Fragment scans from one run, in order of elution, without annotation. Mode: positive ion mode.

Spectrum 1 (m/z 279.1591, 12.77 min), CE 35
Product m/z	Int.
260.8526	161
237.8893	564
204.9072	999
201.0823	211
167.0866	89
149.1516	320

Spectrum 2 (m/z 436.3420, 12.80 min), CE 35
Product m/z	Int.
391.1483	999
390.2107	118

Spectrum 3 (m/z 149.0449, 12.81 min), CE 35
Product m/z	Int.
132.9983	999
121.1293	38

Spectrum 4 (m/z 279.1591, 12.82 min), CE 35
Product m/z	Int.
270.1374	34
260.9498	90
237.8663	435
235.0540	62
222.9789	42
204.9002	999
201.2316	166
167.1108	88
149.0067	327

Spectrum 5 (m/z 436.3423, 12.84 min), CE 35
Product m/z	Int.
390.9824	999

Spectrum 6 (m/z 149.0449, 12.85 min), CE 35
Product m/z	Int.
133.0724	999
121.0679	46

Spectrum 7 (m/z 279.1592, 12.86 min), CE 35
Product m/z	Int.
264.1230	31
261.0054	181
255.7247	81
237.8538	423
219.0735	33
204.9430	999
201.0653	139
167.0868	124
149.0736	250

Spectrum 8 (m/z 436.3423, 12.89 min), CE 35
Product m/z	Int.
391.1091	999
390.2711	95

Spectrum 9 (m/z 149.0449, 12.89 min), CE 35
Product m/z	Int.
133.0026	999
121.1023	65
107.1282	37

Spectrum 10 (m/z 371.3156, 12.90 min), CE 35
Product m/z	Int.
355.0331	342
352.8856	50
334.9221	32
330.0316	131
325.9287	45
325.0322	69
259.0076	999
240.8780	468
146.9793	529
129.1143	417
111.1159	157

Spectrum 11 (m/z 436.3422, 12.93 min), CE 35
Product m/z	Int.
391.1915	999

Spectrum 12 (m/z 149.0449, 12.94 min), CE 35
Product m/z	Int.
133.0182	999
131.0795	33
121.1156	58

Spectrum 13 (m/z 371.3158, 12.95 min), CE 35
Product m/z	Int.
355.1642	299
353.7091	63
352.9185	84
330.8134	46
329.9684	147
328.3517	33
326.0630	67
324.8412	57
259.0421	999
240.7941	236
240.0900	65
147.0330	501
129.1014	388
111.1317	78

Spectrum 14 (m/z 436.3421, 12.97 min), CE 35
Product m/z	Int.
390.9895	999

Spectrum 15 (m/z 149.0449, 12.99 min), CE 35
Product m/z	Int.
132.9446	999
131.0480	45
121.0837	74
107.1173	45
92.9619	30

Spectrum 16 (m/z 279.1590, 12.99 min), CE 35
Product m/z	Int.
261.0768	127
255.7700	59
237.9747	415
237.2814	48
234.9851	43
221.1719	34
204.8469	999
201.1561	181
166.9729	127
149.0899	290

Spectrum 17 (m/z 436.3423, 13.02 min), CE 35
Product m/z	Int.
390.9240	999

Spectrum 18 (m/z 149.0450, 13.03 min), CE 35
Product m/z	Int.
132.9868	999
121.0803	49

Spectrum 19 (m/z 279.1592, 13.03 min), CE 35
Product m/z	Int.
261.0364	232
251.7417	44
237.8022	746
235.2137	47
205.0011	999
201.1114	274
167.0423	151
149.1000	352

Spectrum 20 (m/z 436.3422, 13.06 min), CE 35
Product m/z	Int.
391.0782	999
390.4727	159

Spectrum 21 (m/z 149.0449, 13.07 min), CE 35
Product m/z	Int.
133.0376	999
131.0132	36
121.1168	75

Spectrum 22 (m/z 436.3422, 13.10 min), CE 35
Product m/z	Int.
390.9147	999

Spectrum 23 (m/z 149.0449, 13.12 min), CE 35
Product m/z	Int.
132.9903	999
121.1482	67
107.0583	33

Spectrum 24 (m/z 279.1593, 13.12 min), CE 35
Product m/z	Int.
261.0307	365
255.7568	35
237.8972	570
235.1799	35
232.8347	40
222.7429	57
220.8858	52
205.0674	999
201.0977	203
166.9436	106
149.0593	316

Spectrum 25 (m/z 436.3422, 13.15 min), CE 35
Product m/z	Int.
390.9402	999

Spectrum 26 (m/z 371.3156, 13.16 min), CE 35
Product m/z	Int.
355.0618	328
353.8828	38
353.0315	104
335.0028	65
329.9060	90
326.0976	46
325.0003	87
311.2789	56
259.0098	999
240.8685	233
240.2140	122
147.0450	592
129.0306	569
111.0435	99

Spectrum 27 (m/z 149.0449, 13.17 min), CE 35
Product m/z	Int.
133.0975	999
121.1475	85
107.1153	64
93.1163	43

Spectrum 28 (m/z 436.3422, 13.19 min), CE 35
Product m/z	Int.
390.9240	999

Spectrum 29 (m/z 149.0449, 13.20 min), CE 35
Product m/z	Int.
133.0814	999
131.0950	43
121.1164	79
93.0158	37

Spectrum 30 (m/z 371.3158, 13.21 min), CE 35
Product m/z	Int.
355.1256	378
352.8726	162
330.0096	218
329.0015	35
325.3024	60
258.9248	999
240.9055	441
240.0378	99
146.9803	552
129.0378	554
111.0186	90

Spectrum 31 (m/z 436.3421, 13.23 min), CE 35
Product m/z	Int.
391.0261	999
390.2426	77

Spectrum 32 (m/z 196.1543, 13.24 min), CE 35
Product m/z	Int.
178.0764	161
172.9684	55
154.9044	999
151.1996	37
139.1833	348
138.1006	122

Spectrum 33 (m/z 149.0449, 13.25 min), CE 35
Product m/z	Int.
133.0184	999
121.1210	64
107.0666	38

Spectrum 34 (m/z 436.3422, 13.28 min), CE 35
Product m/z	Int.
391.0935	999
390.3922	157

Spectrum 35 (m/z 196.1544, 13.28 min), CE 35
Product m/z	Int.
187.1526	34
178.0979	231
172.9941	31
155.0360	999
152.1307	44
151.1791	68
139.0911	410
138.1059	112

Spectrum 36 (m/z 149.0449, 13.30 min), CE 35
Product m/z	Int.
133.0921	999
121.0254	66

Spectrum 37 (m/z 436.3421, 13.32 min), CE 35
Product m/z	Int.
394.8374	39
391.1013	999
390.3720	174

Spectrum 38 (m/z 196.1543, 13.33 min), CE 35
Product m/z	Int.
178.0486	154
172.8596	43
155.0634	999
152.0620	31
151.1494	68
139.1518	386
138.1159	112

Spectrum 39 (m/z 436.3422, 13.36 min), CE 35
Product m/z	Int.
391.0338	999
390.3765	119

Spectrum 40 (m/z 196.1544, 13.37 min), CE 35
Product m/z	Int.
178.1604	168
172.9170	34
160.1989	35
155.0479	999
151.1895	35
139.1580	329
138.0533	146

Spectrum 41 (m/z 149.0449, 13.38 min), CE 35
Product m/z	Int.
133.0383	999
131.1406	44
121.0278	61
107.0679	32

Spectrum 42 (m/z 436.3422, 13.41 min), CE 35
Product m/z	Int.
391.0737	999
390.3837	141

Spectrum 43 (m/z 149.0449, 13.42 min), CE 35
Product m/z	Int.
133.0159	999
131.0303	39
121.0466	68

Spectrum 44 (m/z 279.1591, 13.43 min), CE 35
Product m/z	Int.
264.1343	30
262.9973	42
261.0156	220
237.8682	674
234.9630	33
233.1923	33
223.0590	30
221.1989	30
209.1404	33
205.0479	999
201.1859	209
167.1045	169
149.0673	324

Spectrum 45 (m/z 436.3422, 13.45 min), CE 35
Product m/z	Int.
390.9616	999

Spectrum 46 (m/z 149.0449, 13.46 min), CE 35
Product m/z	Int.
133.0011	999
131.1121	33
121.0940	72

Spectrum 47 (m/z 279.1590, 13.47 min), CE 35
Product m/z	Int.
263.0767	31
260.9229	212
255.9520	39
251.1829	39
243.1455	32
237.7514	603
221.1918	72
205.1210	999
201.1390	143
167.1072	202
149.0430	347

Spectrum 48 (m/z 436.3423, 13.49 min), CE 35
Product m/z	Int.
391.1129	999
390.3790	179

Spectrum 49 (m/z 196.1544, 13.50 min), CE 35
Product m/z	Int.
179.1208	48
178.0612	188
172.9989	32
154.9549	999
153.8969	37
151.9914	51
151.1377	89
139.1288	325
138.1376	110

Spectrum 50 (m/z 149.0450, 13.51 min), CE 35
Product m/z	Int.
132.9721	999
121.0023	80

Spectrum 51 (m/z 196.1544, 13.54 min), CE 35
Product m/z	Int.
179.1111	42
177.9796	110
172.9315	64
154.9784	999
152.0463	37
151.1116	142
139.1197	337
138.0984	139

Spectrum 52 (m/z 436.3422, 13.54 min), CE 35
Product m/z	Int.
391.0000	999

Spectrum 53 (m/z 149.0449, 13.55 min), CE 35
Product m/z	Int.
133.0668	999
121.1122	39

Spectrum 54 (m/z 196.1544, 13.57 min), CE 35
Product m/z	Int.
179.0902	248
177.9971	114
177.0403	162
156.0278	71
155.0064	425
153.8798	72
150.9392	98
139.1332	100
138.0444	999
133.1048	78
110.1231	30
105.0394	45
89.0247	32

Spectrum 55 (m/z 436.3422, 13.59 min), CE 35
Product m/z	Int.
391.1957	999
390.4029	200

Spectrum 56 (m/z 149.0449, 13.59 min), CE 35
Product m/z	Int.
132.9927	999

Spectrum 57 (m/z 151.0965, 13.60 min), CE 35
Product m/z	Int.
135.1091	157
133.0983	776
127.9089	35
123.0523	74
110.0069	411
109.1224	155
105.1023	45
94.9966	82
89.1097	999
63.0118	36

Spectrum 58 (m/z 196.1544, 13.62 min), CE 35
Product m/z	Int.
179.1259	31
178.0706	131
154.9400	999
151.1658	77
139.0999	233

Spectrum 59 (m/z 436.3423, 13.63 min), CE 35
Product m/z	Int.
390.9876	999

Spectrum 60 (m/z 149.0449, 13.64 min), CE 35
Product m/z	Int.
133.0084	999
121.1422	45
107.1240	32

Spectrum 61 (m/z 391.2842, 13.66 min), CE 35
Product m/z	Int.
345.7876	61
345.0537	118
327.7564	102
299.8978	33
278.9408	453
259.7935	48
167.0424	218
150.0992	45
149.0943	999

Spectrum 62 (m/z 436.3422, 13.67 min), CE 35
Product m/z	Int.
391.1609	999

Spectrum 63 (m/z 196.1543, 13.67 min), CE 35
Product m/z	Int.
178.1594	170
154.9851	999
152.0377	31
151.0075	55
139.0223	337
138.1658	75

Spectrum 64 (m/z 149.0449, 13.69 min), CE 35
Product m/z	Int.
133.1126	999
121.1481	73
107.1176	34

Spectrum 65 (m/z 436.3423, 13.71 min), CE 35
Product m/z	Int.
391.0734	999
390.4679	174

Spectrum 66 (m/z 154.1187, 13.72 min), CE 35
Product m/z	Int.
142.8777	78
137.1706	90
136.1239	652
134.0405	129
126.0746	126
114.0547	116
112.9965	964
110.9017	46
110.0826	999
108.1318	102
95.0163	90
94.0910	77
72.0511	77
68.8962	50

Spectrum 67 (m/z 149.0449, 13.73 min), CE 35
Product m/z	Int.
133.0739	999
131.0520	31
121.0821	81
107.1080	43

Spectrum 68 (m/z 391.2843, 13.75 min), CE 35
Product m/z	Int.
345.8897	54
345.1630	110
344.4006	43
327.9895	90
278.8967	435
166.9915	218
150.1362	49
149.0290	999

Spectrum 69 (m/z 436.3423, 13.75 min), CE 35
Product m/z	Int.
390.9464	999

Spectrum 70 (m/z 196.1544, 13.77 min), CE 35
Product m/z	Int.
178.9355	161
178.0704	145
173.0945	38
155.0257	999
139.1551	348
138.0282	118

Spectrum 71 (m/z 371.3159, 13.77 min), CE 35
Product m/z	Int.
355.0723	420
353.8594	79
352.8816	153
339.3614	41
330.8461	58
329.9271	129
329.1392	60
325.1527	94
311.3235	82
259.1786	999
241.0435	373
147.0428	760
129.0269	696
111.0957	102

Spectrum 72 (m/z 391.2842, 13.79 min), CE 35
Product m/z	Int.
344.9363	38
344.2459	45
327.7309	81
278.8981	310
260.7957	71
260.0002	90
166.9862	179
150.1021	43
149.0539	999

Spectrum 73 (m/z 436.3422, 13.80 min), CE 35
Product m/z	Int.
390.9191	999

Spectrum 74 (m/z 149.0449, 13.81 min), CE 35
Product m/z	Int.
133.0122	999
131.0617	43
121.1459	46

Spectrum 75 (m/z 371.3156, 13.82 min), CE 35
Product m/z	Int.
355.1354	308
354.1744	57
352.8692	82
334.9434	39
330.1408	66
327.2220	32
325.9954	41
311.1012	60
270.3037	37
259.0349	999
240.9150	406
146.9409	658
129.0439	702
111.0628	159

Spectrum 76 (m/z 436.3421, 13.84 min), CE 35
Product m/z	Int.
391.0058	999
390.2859	112

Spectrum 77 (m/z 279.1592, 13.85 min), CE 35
Product m/z	Int.
264.0311	32
261.0038	222
237.9922	577
206.8645	32
205.0038	999
201.1494	144
167.1466	143
149.0408	328

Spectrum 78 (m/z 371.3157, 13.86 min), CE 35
Product m/z	Int.
355.2053	201
352.9070	127
330.0123	103
325.9393	70
311.0788	72
259.0166	999
241.0565	219
147.0432	569
129.0321	481
111.0677	69

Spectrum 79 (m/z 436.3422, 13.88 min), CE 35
Product m/z	Int.
390.9528	999

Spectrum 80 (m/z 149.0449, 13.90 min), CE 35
Product m/z	Int.
133.0961	999
131.0447	34
121.0473	62

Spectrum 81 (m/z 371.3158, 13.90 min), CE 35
Product m/z	Int.
355.1067	347
353.9600	38
352.7821	176
334.7411	67
329.9256	100
325.1201	34
311.1922	51
259.0577	999
241.0043	200
240.2742	209
146.9309	470
129.0907	646
111.0427	71

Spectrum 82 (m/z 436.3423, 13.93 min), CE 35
Product m/z	Int.
391.1820	999
149.0722	41

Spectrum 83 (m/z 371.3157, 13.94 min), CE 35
Product m/z	Int.
355.1387	281
353.9970	39
353.0023	104
330.0807	40
329.2766	65
325.2346	84
258.9194	999
245.1392	49
240.8801	334
240.1281	42
223.1703	42
146.9977	460
128.9935	503
111.0425	127

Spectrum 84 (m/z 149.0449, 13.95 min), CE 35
Product m/z	Int.
133.0017	999
121.0952	59

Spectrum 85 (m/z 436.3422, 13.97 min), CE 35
Product m/z	Int.
390.9127	999

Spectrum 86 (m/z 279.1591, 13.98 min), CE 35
Product m/z	Int.
264.1891	46
263.1380	45
260.9506	178
260.2286	38
255.7783	37
237.8879	639
233.2734	44
221.0205	36
204.8026	999
201.0292	157
167.0988	147
149.0275	226

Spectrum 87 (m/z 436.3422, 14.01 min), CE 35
Product m/z	Int.
391.1156	999
390.4676	151

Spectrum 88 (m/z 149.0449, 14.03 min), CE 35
Product m/z	Int.
133.0453	999
131.0911	34
121.0691	74
107.1421	51

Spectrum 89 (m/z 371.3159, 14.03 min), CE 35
Product m/z	Int.
355.1848	283
352.7816	174
335.2979	39
330.0840	66
329.2158	41
326.1124	39
325.1066	51
311.1779	160
259.0785	999
147.0481	619
129.0147	500
111.0998	80

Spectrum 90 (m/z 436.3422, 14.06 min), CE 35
Product m/z	Int.
390.9725	999

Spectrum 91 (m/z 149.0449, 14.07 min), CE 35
Product m/z	Int.
133.0154	999
131.0953	43
121.1056	72

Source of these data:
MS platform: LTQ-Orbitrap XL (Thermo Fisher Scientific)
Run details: a blank or control run
Data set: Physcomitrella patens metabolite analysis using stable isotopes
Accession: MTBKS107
